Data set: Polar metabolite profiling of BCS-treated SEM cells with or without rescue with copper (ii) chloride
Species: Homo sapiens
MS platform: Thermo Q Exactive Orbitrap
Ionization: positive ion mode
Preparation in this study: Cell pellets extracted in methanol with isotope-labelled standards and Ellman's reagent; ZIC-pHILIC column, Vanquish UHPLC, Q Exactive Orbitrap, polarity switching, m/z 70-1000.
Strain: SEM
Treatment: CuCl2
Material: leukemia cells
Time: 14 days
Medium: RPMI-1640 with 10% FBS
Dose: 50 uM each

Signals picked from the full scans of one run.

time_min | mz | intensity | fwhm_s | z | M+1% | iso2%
9.08 | 189.196 | 4.4e6 | 28 | 1 | 9 | -
9.08 | 128.143 | 1.5e6 | 59 | 1 | 9 | -
9.13 | 84.044 | 7.5e6 | 7 | 1 | 4 | -
9.13 | 146.092 | 2.5e6 | 9 | 1 | 7 | -
9.13 | 348.069 | 1.3e6 | 12 | 1 | 13 | -
9.16 | 147.076 | 2.0e8 | 13 | 1 | 5 | 1
9.16 | 130.050 | 2.0e8 | 13 | 1 | 6 | 1
9.16 | 169.058 | 5.1e6 | 10 | 1 | 6 | -
9.16 | 171.076 | 2.8e6 | 13 | 1 | 9 | 3
9.16 | 101.071 | 2.7e6 | 12 | 1 | 5 | -
9.16 | 148.073 | 1.4e6 | 13 | - | - | -
9.16 | 205.129 | 9.4e5 | 13 | - | - | -
9.16 | 293.145 | 8.8e5 | 10 | - | - | -
9.20 | 147.070 | 1.4e6 | 13 | - | - | -
9.23 | 664.113 | 6.6e6 | 12 | 1 | 25 | 4
9.23 | 342.101 | 8.7e5 | 13 | 1 | 10 | -
9.25 | 131.053 | 6.0e6 | 6 | - | - | -
9.30 | 149.023 | 2.7e6 | 82 | - | - | -
9.30 | 263.087 | 2.2e6 | 12 | 1 | 12 | -
9.33 | 133.061 | 2.9e7 | 12 | 1 | 5 | 1
9.33 | 155.043 | 5.5e6 | 12 | 1 | 5 | -
9.33 | 87.055 | 2.1e6 | 12 | - | - | -
9.33 | 116.034 | 1.2e6 | 12 | - | - | -
9.35 | 90.055 | 2.1e6 | 12 | - | - | -
9.43 | 104.071 | 4.9e6 | 12 | 1 | 5 | -
9.43 | 190.071 | 1.2e6 | 9 | 1 | 8 | -
9.45 | 148.060 | 4.5e7 | 4 | - | - | -
9.45 | 118.086 | 2.5e6 | 16 | 1 | 6 | -
9.48 | 361.182 | 1.0e6 | 12 | 1 | 13 | -
9.50 | 84.044 | 8.3e6 | 6 | - | - | -
9.50 | 333.085 | 4.7e6 | 30 | - | - | -
9.53 | 355.067 | 8.7e5 | 25 | - | - | -
9.55 | 170.042 | 2.3e6 | 9 | - | - | -
9.55 | 76.039 | 1.8e6 | 10 | - | - | -
9.55 | 252.107 | 8.9e5 | 10 | - | - | -
9.58 | 148.060 | 3.3e8 | 10 | 1 | 6 | 1
9.58 | 130.050 | 1.4e8 | 10 | 1 | 6 | 1
9.58 | 212.095 | 2.4e7 | 15 | 1 | 7 | 5
9.58 | 84.044 | 1.7e7 | 7 | 1 | 4 | -
9.58 | 102.055 | 1.3e7 | 10 | 1 | 6 | -
9.58 | 154.074 | 9.1e6 | 10 | - | - | -
9.58 | 136.064 | 2.5e6 | 9 | - | - | -
9.58 | 106.050 | 2.1e6 | 12 | - | - | -
9.58 | 171.076 | 1.7e6 | 10 | 1 | 12 | -
9.58 | 149.057 | 1.4e6 | 10 | - | - | -
9.58 | 131.034 | 1.2e6 | 12 | - | - | -
9.58 | 238.045 | 1.0e6 | 7 | - | - | -
9.60 | 216.063 | 3.4e6 | 10 | - | - | -
9.60 | 110.057 | 1.1e6 | 13 | - | - | -
9.63 | 125.000 | 1.8e6 | 4 | - | - | -
9.63 | 340.026 | 1.2e6 | 7 | - | - | -
9.65 | 184.061 | 1.6e6 | 10 | - | - | -
9.65 | 222.029 | 1.2e6 | 16 | - | - | -
9.68 | 206.055 | 5.9e6 | 16 | - | - | -
9.68 | 184.064 | 5.1e6 | 9 | - | - | -
9.68 | 184.059 | 1.1e6 | 6 | - | - | -
9.68 | 98.984 | 1.0e6 | 6 | - | - | -
9.68 | 270.148 | 1.0e6 | 34 | - | - | -
9.70 | 395.159 | 2.8e6 | 15 | 1 | 16 | -
9.70 | 242.126 | 2.4e6 | 13 | - | - | -
9.70 | 102.128 | 1.7e6 | 30 | - | - | -
9.70 | 122.096 | 1.4e6 | 186 | - | - | -
9.72 | 184.073 | 6.6e8 | 19 | 1 | 5 | 1
9.72 | 367.137 | 1.4e8 | 10 | 1 | 11 | 2
9.72 | 185.070 | 2.2e6 | 12 | - | - | -
9.72 | 389.120 | 2.1e6 | 12 | 1 | 11 | -
9.72 | 550.206 | 1.5e6 | 7 | 1 | 22 | -
9.75 | 427.104 | 8.8e6 | 12 | 1 | 13 | -
9.75 | 125.000 | 3.7e6 | 10 | - | - | -
9.85 | 262.050 | 2.0e7 | 37 | 1 | 4 | 4
9.85 | 176.103 | 1.4e6 | 13 | - | - | -
9.85 | 159.076 | 1.1e6 | 13 | - | - | -
9.87 | 399.143 | 6.2e6 | 19 | 1 | 15 | 4
9.87 | 139.055 | 1.6e6 | 16 | - | - | -
9.87 | 710.112 | 8.9e5 | 9 | 1 | 25 | -
9.90 | 688.129 | 5.6e6 | 13 | 1 | 26 | 11
9.90 | 134.045 | 1.7e6 | 15 | - | - | -
9.97 | 505.069 | 1.1e8 | 12 | 1 | 21 | 8
9.97 | 508.072 | 1.3e7 | 12 | 1 | 17 | 7
9.97 | 306.075 | 4.5e6 | 10 | 1 | 9 | 6
9.97 | 173.021 | 3.0e6 | 12 | 1 | 3 | -
9.97 | 527.051 | 2.3e6 | 16 | 1 | 23 | 9
9.97 | 98.984 | 1.2e6 | 21 | - | - | -
10.00 | 475.094 | 2.1e6 | 13 | 1 | 17 | 8
10.07 | 130.050 | 3.6e6 | 25 | - | - | -
10.07 | 250.092 | 1.3e6 | 16 | 1 | 12 | -
10.09 | 263.087 | 1.1e6 | 12 | 1 | 14 | -
10.09 | 205.082 | 9.9e5 | 10 | 1 | 8 | -
10.12 | 131.118 | 3.1e6 | 22 | 1 | 7 | -
10.14 | 166.071 | 3.0e7 | 13 | 1 | 5 | 1
10.14 | 210.061 | 8.9e5 | 15 | 1 | 8 | -
10.19 | 428.035 | 3.1e6 | 15 | 1 | 13 | -
10.24 | 608.088 | 5.9e6 | 12 | 1 | 20 | 5
10.24 | 204.086 | 3.0e6 | 10 | 1 | 8 | -
10.24 | 340.026 | 2.0e6 | 21 | 1 | 11 | -
10.24 | 138.055 | 1.5e6 | 10 | 1 | 8 | -
10.24 | 630.066 | 1.4e6 | 13 | 1 | 17 | 8
10.29 | 189.196 | 3.9e6 | 81 | 1 | 11 | -
10.29 | 102.128 | 1.7e6 | 87 | - | - | -
10.29 | 134.118 | 1.0e6 | 21 | - | - | -
10.39 | 249.045 | 2.1e6 | 15 | - | - | -
10.42 | 275.087 | 1.3e6 | 11 | 1 | 11 | -
10.52 | 149.023 | 2.3e6 | 12 | - | - | -
10.54 | 263.123 | 1.4e6 | 15 | 1 | 12 | -
10.62 | 207.061 | 4.3e6 | 17 | 1 | 7 | -
10.64 | 144.982 | 1.6e6 | 297 | 1 | 5 | -
10.64 | 335.073 | 1.4e6 | 9 | 1 | 10 | -
10.67 | 128.034 | 4.2e6 | 12 | 1 | 5 | -
10.69 | 203.053 | 6.7e6 | 11 | 1 | 6 | -
10.69 | 244.079 | 1.1e6 | 11 | 1 | 10 | -
10.69 | 234.077 | 9.4e5 | 18 | 1 | 8 | -
10.72 | 230.066 | 8.5e5 | 45 | 1 | 11 | -
10.79 | 149.023 | 2.3e6 | 15 | - | - | -
10.99 | 88.112 | 3.0e6 | 122 | - | - | -
10.99 | 261.071 | 1.6e6 | 10 | 1 | 8 | 5
11.02 | 231.011 | 1.6e6 | 9 | 1 | 6 | -
11.12 | 405.008 | 2.5e6 | 13 | 1 | 11 | 3
11.12 | 584.087 | 1.8e6 | 12 | 1 | 19 | 6
11.14 | 291.129 | 1.9e6 | 12 | 1 | 9 | -
11.17 | 508.002 | 1.8e7 | 13 | 1 | 12 | 3
11.17 | 212.095 | 1.6e7 | 24 | 1 | 8 | 4
11.17 | 529.971 | 5.5e6 | 13 | 1 | 25 | 15
11.17 | 570.996 | 2.0e6 | 15 | 1 | 25 | 16
11.29 | 136.062 | 2.1e6 | 38 | 1 | 6 | -
11.29 | 177.051 | 1.5e6 | 9 | - | - | -
11.29 | 134.045 | 1.2e6 | 9 | - | - | -
11.32 | 199.033 | 8.8e5 | 9 | - | - | -
11.34 | 149.023 | 2.3e6 | 8 | - | - | -
11.42 | 165.088 | 1.9e6 | 14 | - | - | -
11.47 | 277.102 | 1.3e6 | 11 | 1 | 12 | -
11.52 | 305.097 | 1.4e6 | 11 | 1 | 11 | -
11.52 | 327.079 | 1.3e6 | 11 | 1 | 12 | -
11.57 | 242.642 | 1.7e6 | 15 | 2 | 22 | -
11.77 | 149.023 | 2.2e6 | 6 | - | - | -
11.85 | 136.062 | 1.4e6 | 62 | - | - | -
11.85 | 307.076 | 9.8e5 | 11 | 1 | 11 | -
11.90 | 619.162 | 9.8e5 | 14 | 1 | 20 | 10
12.05 | 319.076 | 1.2e6 | 11 | 1 | 14 | -
12.18 | 484.975 | 2.8e6 | 14 | 1 | 9 | 3
12.18 | 502.002 | 1.8e6 | 15 | 1 | 11 | 3
12.18 | 506.944 | 8.9e5 | 15 | 1 | 24 | 19
12.20 | 149.023 | 2.4e6 | 18 | - | - | -
12.25 | 215.016 | 1.2e6 | 23 | - | - | -
12.28 | 165.088 | 4.6e6 | 52 | - | - | -
12.48 | 483.991 | 1.5e6 | 15 | 1 | 11 | 3
12.51 | 149.023 | 2.3e6 | 23 | - | - | -
12.56 | 165.088 | 7.6e6 | 23 | - | - | -
12.71 | 188.176 | 1.4e6 | 70 | 1 | 9 | -
12.86 | 165.088 | 7.2e6 | 37 | - | - | -
12.86 | 133.097 | 1.5e6 | 18 | 1 | 6 | -
13.11 | 149.023 | 2.5e6 | 33 | - | - | -
13.14 | 523.997 | 1.6e6 | 17 | 1 | 13 | 3
13.17 | 161.128 | 1.2e6 | 23 | 1 | 8 | -
13.29 | 149.023 | 2.4e6 | 12 | - | - | -
13.44 | 118.079 | 8.5e5 | 128 | - | - | -
13.47 | 165.088 | 7.4e6 | 62 | - | - | -
13.47 | 156.077 | 2.6e6 | 128 | - | - | -
13.55 | 149.023 | 2.4e6 | 11 | - | - | -
13.67 | 149.023 | 2.3e6 | 9 | - | - | -
13.90 | 149.023 | 2.5e6 | 18 | - | - | -
13.93 | 322.076 | 1.6e7 | 11 | 1 | 12 | 2
13.93 | 344.057 | 1.4e7 | 11 | 1 | 12 | 2
13.93 | 360.032 | 2.8e6 | 11 | 1 | 12 | 5
13.93 | 665.125 | 2.2e6 | 8 | 1 | 23 | 7
13.93 | 304.065 | 1.6e6 | 11 | 1 | 13 | -
13.93 | 367.133 | 8.6e5 | 11 | 1 | 18 | -
13.95 | 130.086 | 1.5e6 | 18 | 1 | 6 | -
13.98 | 155.127 | 9.5e6 | 20 | - | - | -
13.98 | 137.103 | 4.9e6 | 20 | - | - | -
13.98 | 147.113 | 2.0e6 | 18 | 1 | 6 | -
14.20 | 149.023 | 2.4e6 | 15 | - | - | -
14.48 | 175.119 | 7.4e7 | 26 | 1 | 7 | -
14.51 | 176.116 | 9.8e5 | 26 | 1 | 7 | -
14.56 | 185.127 | 3.3e7 | 27 | - | - | -
14.56 | 184.124 | 1.7e6 | 26 | - | - | -
14.71 | 149.023 | 2.5e6 | 24 | - | - | -
15.24 | 165.088 | 4.1e6 | 20 | - | - | -
15.70 | 88.076 | 1.5e6 | 330 | - | - | -
15.72 | 212.095 | 1.2e7 | 105 | 1 | 7 | 4
16.00 | 149.023 | 2.6e6 | 73 | - | - | -
16.05 | 165.088 | 2.6e6 | 32 | - | - | -
16.41 | 149.023 | 2.5e6 | 20 | - | - | -
16.44 | 171.149 | 1.6e6 | 98 | - | - | -
17.07 | 149.023 | 2.3e6 | 8 | - | - | -
17.20 | 149.023 | 2.4e6 | 15 | - | - | -
17.46 | 149.023 | 2.3e6 | 14 | - | - | -
18.07 | 149.023 | 2.4e6 | 61 | - | - | -
18.30 | 171.149 | 1.5e6 | 139 | - | - | -
18.45 | 128.948 | 2.5e6 | 25 | - | - | -
18.45 | 128.960 | 1.7e6 | 26 | - | - | -
18.47 | 128.957 | 3.4e6 | 28 | - | - | -
18.47 | 811.797 | 1.2e6 | 20 | 1 | 16 | -
18.49 | 718.798 | 8.6e5 | 18 | - | - | -
18.49 | 528.855 | 8.5e5 | 20 | - | - | -
18.52 | 168.946 | 4.5e7 | 26 | 1 | 1 | -
18.52 | 446.845 | 2.4e7 | 22 | 1 | 5 | 2
18.52 | 296.917 | 8.2e6 | 25 | - | - | -
18.52 | 530.828 | 4.9e6 | 22 | - | - | -
18.52 | 738.807 | 3.3e6 | 20 | - | - | -
18.52 | 128.958 | 3.2e6 | 26 | - | - | -
18.52 | 822.789 | 2.5e6 | 22 | 1 | 12 | -
18.52 | 612.833 | 1.6e6 | 20 | - | - | -
18.52 | 674.831 | 1.5e6 | 15 | - | - | -
18.52 | 601.846 | 1.4e6 | 22 | - | - | -
18.52 | 707.806 | 1.3e6 | 19 | - | - | -
18.52 | 928.755 | 1.3e6 | 19 | - | - | -
18.52 | 749.794 | 1.2e6 | 18 | 1 | 19 | -
18.52 | 519.838 | 1.1e6 | 18 | - | - | -
18.52 | 833.781 | 9.6e5 | 19 | - | - | -
18.54 | 380.873 | 3.3e7 | 22 | 1 | 5 | -
18.54 | 318.899 | 1.6e7 | 23 | 1 | 3 | 2
18.54 | 486.838 | 1.2e7 | 22 | 1 | 6 | 5
18.54 | 424.863 | 1.2e7 | 22 | 1 | 5 | 3
18.54 | 552.811 | 1.1e7 | 20 | 1 | 7 | 4
18.54 | 252.928 | 6.7e6 | 25 | 1 | 3 | 3
18.54 | 508.845 | 6.4e6 | 22 | 1 | 5 | -
18.54 | 570.844 | 6.1e6 | 20 | 1 | 8 | 4
18.54 | 592.827 | 5.5e6 | 20 | 1 | 9 | -
18.54 | 676.804 | 4.5e6 | 20 | - | - | -
18.54 | 632.843 | 4.4e6 | 20 | 1 | 10 | 5
18.54 | 526.883 | 3.9e6 | 20 | 1 | 10 | -
18.54 | 800.806 | 2.3e6 | 22 | 1 | 14 | -
18.54 | 906.771 | 2.3e6 | 20 | 1 | 17 | -
18.54 | 720.770 | 2.3e6 | 20 | 1 | 14 | -
18.54 | 760.785 | 1.9e6 | 18 | 1 | 11 | -
18.54 | 581.836 | 1.8e6 | 19 | 1 | 16 | -
18.54 | 804.752 | 1.6e6 | 19 | 1 | 10 | -
18.54 | 698.760 | 1.4e6 | 16 | - | - | -
18.54 | 694.841 | 1.3e6 | 22 | 1 | 13 | -
18.54 | 610.860 | 1.3e6 | 20 | - | - | -
18.54 | 623.824 | 1.3e6 | 19 | 1 | 17 | -
18.54 | 550.838 | 1.1e6 | 16 | - | - | -
18.54 | 435.854 | 1.1e6 | 20 | - | - | -
18.54 | 842.794 | 8.9e5 | 15 | - | - | -
18.57 | 128.953 | 4.1e8 | 28 | 1 | 1 | 1
18.57 | 234.917 | 1.1e8 | 23 | 1 | 2 | 1
18.57 | 274.910 | 9.9e7 | 23 | 1 | 2 | 2
18.57 | 340.880 | 4.9e7 | 23 | 1 | 4 | 2
18.57 | 402.880 | 1.1e7 | 23 | 1 | 5 | 4
18.57 | 486.863 | 6.5e6 | 23 | - | - | -
18.57 | 654.826 | 6.0e6 | 20 | 1 | 9 | 3
18.57 | 464.881 | 5.2e6 | 23 | 1 | 7 | 5
18.57 | 358.891 | 5.1e6 | 22 | 1 | 5 | -
18.57 | 636.788 | 4.1e6 | 20 | - | - | -
18.57 | 716.824 | 3.8e6 | 20 | 1 | 10 | -
18.57 | 548.865 | 3.8e6 | 22 | - | - | -
18.57 | 698.787 | 3.6e6 | 20 | 1 | 10 | 6
18.57 | 884.788 | 2.3e6 | 20 | 1 | 14 | -
18.57 | 782.768 | 2.1e6 | 19 | 1 | 12 | -
18.57 | 420.866 | 2.1e6 | 20 | - | - | -
18.57 | 354.894 | 1.9e6 | 20 | - | - | -
18.57 | 398.883 | 1.9e6 | 22 | - | - | -
18.57 | 727.816 | 1.6e6 | 19 | 1 | 16 | -
18.57 | 764.730 | 1.5e6 | 18 | - | - | -
18.57 | 968.769 | 1.5e6 | 19 | 1 | 15 | -
18.57 | 769.804 | 1.3e6 | 18 | 1 | 17 | -
18.57 | 844.766 | 1.2e6 | 20 | - | - | -
18.57 | 875.768 | 1.2e6 | 18 | - | - | -
18.57 | 895.779 | 1.2e6 | 16 | - | - | -
18.57 | 853.785 | 1.1e6 | 19 | 1 | 20 | -
18.57 | 561.826 | 1.0e6 | 18 | - | - | -
18.57 | 358.917 | 1.0e6 | 25 | - | - | -
18.57 | 758.812 | 9.1e5 | 16 | - | - | -
18.59 | 614.806 | 4.5e6 | 20 | 1 | 9 | -
18.59 | 314.902 | 4.2e6 | 22 | - | - | -
18.59 | 592.801 | 3.8e6 | 20 | - | - | -
18.59 | 658.771 | 3.7e6 | 20 | 1 | 9 | 5
18.59 | 212.936 | 2.3e6 | 26 | - | - | -
18.59 | 685.823 | 1.8e6 | 18 | 1 | 15 | -
18.59 | 696.814 | 1.7e6 | 20 | 1 | 11 | -
18.59 | 643.834 | 1.7e6 | 20 | 1 | 15 | -
18.59 | 780.795 | 1.6e6 | 19 | - | - | -
18.59 | 665.817 | 1.6e6 | 19 | - | - | -
18.59 | 466.839 | 1.1e6 | 18 | - | - | -
18.59 | 826.735 | 1.0e6 | 19 | - | - | -
18.59 | 864.777 | 9.9e5 | 19 | 1 | 18 | -
18.59 | 778.822 | 9.6e5 | 20 | - | - | -
18.62 | 208.938 | 8.0e6 | 26 | - | - | -
18.62 | 128.949 | 1.4e6 | 22 | - | - | -
18.62 | 499.827 | 1.3e6 | 16 | - | - | -
18.62 | 541.819 | 1.3e6 | 18 | - | - | -
18.62 | 539.847 | 1.2e6 | 19 | 1 | 15 | -
18.62 | 742.753 | 1.2e6 | 16 | - | - | -
18.62 | 791.787 | 1.1e6 | 19 | - | - | -
18.62 | 634.816 | 1.0e6 | 19 | - | - | -
18.62 | 497.855 | 9.8e5 | 18 | - | - | -
18.62 | 603.818 | 8.9e5 | 19 | - | - | -
18.69 | 234.077 | 9.3e5 | 41 | - | - | -
18.69 | 135.102 | 9.2e5 | 849 | - | - | -
18.89 | 144.927 | 6.0e6 | 6 | - | - | -
18.96 | 250.891 | 1.9e6 | 12 | - | - | -
18.96 | 290.884 | 1.5e6 | 11 | - | - | -
18.96 | 146.165 | 1.0e6 | 82 | 1 | 8 | -
18.99 | 144.927 | 1.1e7 | 11 | 1 | 1 | 7
18.99 | 184.920 | 9.8e5 | 12 | - | - | -
19.04 | 266.865 | 1.2e6 | 11 | - | - | -
19.06 | 78.956 | 1.7e6 | 23 | - | - | -
19.11 | 282.839 | 1.2e6 | 14 | - | - | -
19.14 | 160.901 | 1.1e7 | 21 | 1 | 1 | 15
19.19 | 298.813 | 1.5e6 | 27 | 1 | 2 | 31
19.24 | 176.875 | 1.7e7 | 20 | 1 | 1 | 22
19.26 | 96.928 | 1.1e6 | 21 | - | - | -
19.29 | 250.051 | 1.2e6 | 38 | 1 | 8 | -
19.32 | 94.930 | 7.1e6 | 24 | - | - | -
19.32 | 314.787 | 1.1e6 | 20 | - | - | -
19.34 | 149.023 | 2.4e6 | 27 | - | - | -
19.49 | 149.023 | 2.3e6 | 25 | - | - | -
19.83 | 88.112 | 1.2e6 | 73 | - | - | -
19.88 | 149.023 | 2.2e6 | 12 | - | - | -
19.96 | 212.095 | 6.5e6 | 67 | 1 | 7 | 4
19.98 | 128.954 | 1.2e6 | 19 | - | - | -
